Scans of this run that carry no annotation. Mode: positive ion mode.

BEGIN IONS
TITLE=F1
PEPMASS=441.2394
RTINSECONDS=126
425.2645 100
441.2419 37
241.1554 26
240.1528 25
423.3600 21
239.1476 15
403.2784 13
397.1996 8
424.3657 6
411.1778 6
133.0868 4
178.1171 4
311.2293 3
134.0923 2
355.2451 2
411.1924 2
263.1284 2
END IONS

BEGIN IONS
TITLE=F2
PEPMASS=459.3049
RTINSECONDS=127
459.3090 100
425.2645 60
441.2411 32
440.3839 19
241.1537 14
423.3607 14
240.1537 10
239.1508 8
397.1998 7
441.3840 5
411.1801 5
441.3049 4
403.2826 4
440.2702 4
403.3011 3
301.1436 3
424.3777 2
424.3550 2
423.9024 2
242.1518 2
198.9886 2
179.1163 2
440.2971 2
311.2538 1
425.2096 1
END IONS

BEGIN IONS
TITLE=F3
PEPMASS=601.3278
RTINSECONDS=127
569.2305 100
553.2548 57
601.3258 21
71.0624 7
531.2706 6
END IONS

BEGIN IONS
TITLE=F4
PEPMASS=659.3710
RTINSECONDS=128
569.2294 100
553.2550 55
601.3267 27
129.1026 20
659.3682 5
531.2686 3
601.4683 3
END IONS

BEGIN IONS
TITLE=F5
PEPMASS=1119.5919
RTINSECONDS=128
589.3262 100
569.2254 73
553.2538 40
601.3264 20
659.3779 6
1119.6042 5
129.1013 3
531.2628 2
END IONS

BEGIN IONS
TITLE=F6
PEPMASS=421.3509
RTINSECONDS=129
399.3080 100
377.3260 16
394.3539 11
195.1239 11
386.3990 8
END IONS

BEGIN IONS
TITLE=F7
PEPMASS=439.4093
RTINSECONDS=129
433.1541 100
239.1486 55
240.1517 43
399.3079 41
422.3552 36
377.0894 30
133.0857 21
321.0286 14
335.1783 9
89.0607 9
223.0522 7
134.0898 7
244.9969 7
279.1151 6
377.3292 6
271.2057 5
177.1129 4
394.3538 4
147.1174 4
195.1238 3
215.1422 3
178.1151 3
241.0611 2
151.0946 2
END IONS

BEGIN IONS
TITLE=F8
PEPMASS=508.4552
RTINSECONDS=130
377.0914 100
443.3345 97
433.1512 67
489.2120 61
321.0289 47
491.2202 20
147.0200 12
379.0971 12
435.1623 10
439.3822 8
165.0301 7
378.0969 5
422.3561 5
175.0143 4
241.0603 4
508.4498 3
239.1514 2
322.0351 2
323.0341 2
399.3076 2
END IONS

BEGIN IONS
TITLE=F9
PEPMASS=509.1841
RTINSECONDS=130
377.0909 100
509.1859 87
443.3342 78
433.1537 53
489.2187 45
321.0283 37
491.2223 36
379.0987 20
435.1594 18
378.0925 15
453.1224 11
422.3519 10
322.0326 8
323.0394 7
439.3835 7
165.0310 6
492.2271 4
279.1202 4
147.0200 4
223.0517 3
434.1501 3
241.0632 3
175.0107 2
443.2360 2
397.0490 2
492.2158 2
END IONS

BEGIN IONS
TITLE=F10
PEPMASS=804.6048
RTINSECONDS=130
804.6034 100
631.3793 30
509.1862 26
377.0890 15
443.3340 14
591.3553 11
489.2152 10
433.1542 9
491.2251 9
321.0288 8
133.0862 6
453.1185 4
508.2599 3
379.0961 3
532.2745 3
177.1128 3
492.2194 3
509.3882 3
787.5870 2
631.4958 2
631.4581 2
436.1548 2
143.1532 2
435.1690 2
378.0963 2
631.5239 2
509.2392 2
274.2740 2
END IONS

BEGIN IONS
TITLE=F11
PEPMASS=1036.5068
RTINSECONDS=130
531.2723 100
548.3002 62
804.6037 56
1036.5090 47
631.3728 11
509.1884 9
591.3603 8
397.1985 6
119.0858 5
489.2220 4
443.3348 4
377.0916 4
433.1535 3
411.1800 3
491.2275 2
307.1172 2
END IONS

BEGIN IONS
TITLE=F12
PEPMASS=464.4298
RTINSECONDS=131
428.3729 100
430.4280 70
171.1378 11
369.2967 4
88.1142 3
464.4257 2
292.2952 2
END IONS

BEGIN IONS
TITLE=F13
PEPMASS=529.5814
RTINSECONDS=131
428.3729 100
430.4240 69
464.3124 20
171.1367 15
292.3018 6
369.3072 6
464.3589 6
430.3742 4
464.3802 3
430.3128 3
298.3454 2
464.4230 2
END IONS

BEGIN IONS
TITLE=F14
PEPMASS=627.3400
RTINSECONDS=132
590.3295 100
604.3652 24
627.3380 11
97.0769 4
END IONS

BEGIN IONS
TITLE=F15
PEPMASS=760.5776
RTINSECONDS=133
716.5510 100
760.5768 69
503.3023 17
547.3311 8
672.5245 7
133.0859 4
177.1121 3
699.5299 2
END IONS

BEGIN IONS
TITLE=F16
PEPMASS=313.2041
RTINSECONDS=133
301.1401 100
301.2108 65
91.0545 11
149.0227 10
313.2036 3
205.0852 3
295.1914 2
END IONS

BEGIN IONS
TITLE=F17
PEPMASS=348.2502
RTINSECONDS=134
301.1430 100
301.2090 56
348.2517 44
149.0229 22
313.2090 16
313.2641 7
313.1783 5
331.2132 4
205.0849 4
331.2841 4
331.2329 3
313.2899 3
300.1968 2
END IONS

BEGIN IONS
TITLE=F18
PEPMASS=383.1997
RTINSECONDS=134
355.2815 100
383.1984 53
313.2038 23
331.2164 13
301.2115 6
301.1416 5
333.3000 5
119.0864 4
350.3269 4
147.1157 2
355.2118 2
348.2518 2
END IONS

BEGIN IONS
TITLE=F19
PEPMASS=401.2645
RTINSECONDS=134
355.2823 100
383.1975 97
401.2641 34
313.2045 18
383.3312 18
331.2161 11
301.2131 7
301.1356 6
211.0473 4
333.2962 4
147.1168 4
323.1736 3
350.3284 3
383.2743 3
147.0815 3
195.0417 2
159.0206 2
348.2401 2
355.2286 2
END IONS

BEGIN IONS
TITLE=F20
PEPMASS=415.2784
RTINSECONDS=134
313.2051 100
355.2809 68
383.1990 63
331.2155 47
415.2796 44
401.2633 44
295.1945 24
119.0855 23
355.2163 22
383.3281 15
373.2253 12
401.3086 11
301.2062 5
135.0806 4
333.2982 3
373.2562 3
211.0504 3
401.2112 2
323.1774 2
301.1450 2
348.2542 2
END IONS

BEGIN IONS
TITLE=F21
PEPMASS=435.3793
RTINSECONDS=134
313.2048 100
331.2146 68
415.2825 43
355.2812 33
383.1983 27
401.2654 18
435.3737 16
355.2167 14
373.2276 10
415.2151 10
59.0628 9
295.1946 6
383.3386 6
401.3020 5
355.2467 4
373.2605 4
377.1999 3
415.4067 3
401.2195 3
336.2260 3
401.3457 2
353.2550 2
377.1861 2
327.2206 2
333.2973 2
418.3118 2
END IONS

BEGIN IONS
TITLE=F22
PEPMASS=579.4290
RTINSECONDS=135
301.1402 100
313.2051 99
579.4321 88
301.2103 70
331.2142 58
415.2781 44
355.2800 38
435.3727 30
383.1998 25
401.2621 21
415.2021 14
383.3321 12
355.2127 12
435.1645 12
373.2285 11
435.3060 10
401.3095 8
229.0027 6
336.2181 6
295.1923 6
373.2588 5
435.3359 4
435.2564 4
355.2499 4
383.1780 3
147.0223 3
386.2975 3
371.2354 3
END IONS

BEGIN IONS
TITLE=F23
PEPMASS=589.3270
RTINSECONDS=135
589.3248 100
59.0631 15
579.4274 5
301.1395 4
301.2099 3
579.2777 3
313.2058 2
331.2174 1
415.2797 1
579.3504 1
587.4476 1
383.2011 1
355.2765 1
531.2707 1
311.2556 1
401.2652 1
END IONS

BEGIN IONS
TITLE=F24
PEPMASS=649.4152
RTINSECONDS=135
628.4988 100
649.4195 64
415.2535 29
589.3257 22
589.4240 14
133.0853 4
177.1104 3
611.4708 3
END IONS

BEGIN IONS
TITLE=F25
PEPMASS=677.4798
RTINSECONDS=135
649.4213 100
677.4805 87
628.4982 73
589.3257 14
415.2540 13
589.4252 8
611.4689 2
END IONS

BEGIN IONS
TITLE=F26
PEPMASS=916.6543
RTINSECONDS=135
677.4816 100
649.4194 58
628.4966 39
386.4004 15
589.3278 8
415.2544 5
589.4305 3
END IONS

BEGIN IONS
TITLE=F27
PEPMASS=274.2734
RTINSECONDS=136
173.1470 100
131.0867 46
70.0680 42
59.0599 35
57.0738 31
193.1517 28
88.1102 10
END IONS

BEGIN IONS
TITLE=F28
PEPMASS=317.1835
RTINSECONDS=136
274.2740 100
317.1816 64
274.1664 10
173.1292 9
300.2691 8
59.0651 6
175.1455 6
274.2385 6
145.0531 5
239.2370 5
133.0981 3
END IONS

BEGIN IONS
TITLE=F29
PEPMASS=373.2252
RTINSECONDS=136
317.1906 100
274.2764 78
317.1114 72
356.3408 27
59.0622 18
313.2044 13
317.1529 11
274.3021 8
71.0936 7
175.1175 6
173.1331 5
128.0639 4
274.1696 4
END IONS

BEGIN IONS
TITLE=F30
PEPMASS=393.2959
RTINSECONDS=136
149.0233 100
393.2955 32
391.3536 29
391.2906 22
317.1169 16
167.0331 14
317.1817 13
274.2724 11
279.1570 8
391.2667 7
373.2538 6
391.3167 6
329.1870 6
373.1990 6
373.3249 6
317.2106 4
391.2384 4
391.1743 3
59.0629 3
391.1887 3
338.3185 3
150.0285 3
391.1487 2
391.2182 2
317.2549 2
313.2101 2
END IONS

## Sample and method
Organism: Mus musculus
Genotype: Abca1/Abcg1 double knockout, cone specific
Time: 1 year old
Material: retinal tissue
Title: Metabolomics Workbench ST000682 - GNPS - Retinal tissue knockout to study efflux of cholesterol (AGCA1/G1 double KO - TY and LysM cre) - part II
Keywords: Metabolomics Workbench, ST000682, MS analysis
